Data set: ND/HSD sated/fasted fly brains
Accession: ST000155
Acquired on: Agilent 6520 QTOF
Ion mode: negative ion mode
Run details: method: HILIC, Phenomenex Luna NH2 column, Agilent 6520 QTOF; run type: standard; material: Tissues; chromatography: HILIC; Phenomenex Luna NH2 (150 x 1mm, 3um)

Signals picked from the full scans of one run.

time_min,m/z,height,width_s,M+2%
4.12,177.039,7.6e2,6,-
4.12,325.019,7.3e2,24,-
4.14,363.221,9.2e2,16,-
4.14,135.969,6.3e2,13,-
4.15,353.203,8.9e2,15,-
4.15,263.041,6.0e2,7,-
4.15,284.269,4.7e2,4,-
4.17,309.175,9.9e2,14,-
4.17,211.064,5.8e2,14,-
4.17,366.887,5.5e2,7,-
4.17,397.221,4.5e2,12,-
4.19,969.001,7.2e2,83,-
4.19,727.990,6.5e2,13,-
4.19,194.938,6.2e2,8,-
4.19,395.387,6.2e2,18,-
4.20,279.162,1.1e3,16,-
4.20,709.940,5.4e2,33,-
4.24,194.904,8.0e2,13,-
4.24,94.981,5.2e2,6,-
4.25,253.080,8.6e2,18,-
4.25,606.000,4.6e2,6,-
4.27,112.986,5.0e2,12,-
4.27,339.033,4.6e2,14,-
4.29,116.963,8.7e2,46,-
4.30,196.900,6.6e2,8,-
4.30,139.009,5.6e2,5,-
4.32,381.370,8.1e2,14,-
4.34,227.202,7.5e2,21,-
4.34,499.147,5.4e2,6,-
4.35,214.914,5.2e2,8,-
4.37,367.358,1.1e3,21,-
4.37,425.363,5.0e2,10,-
4.42,958.963,6.4e2,7,-
4.42,388.812,5.1e2,19,-
4.42,353.340,4.6e2,14,-
4.44,212.914,6.0e2,19,-
4.44,297.155,4.9e2,6,-
4.45,271.086,7.1e2,21,-
4.45,275.106,5.2e2,6,-
4.45,605.999,4.9e2,16,-
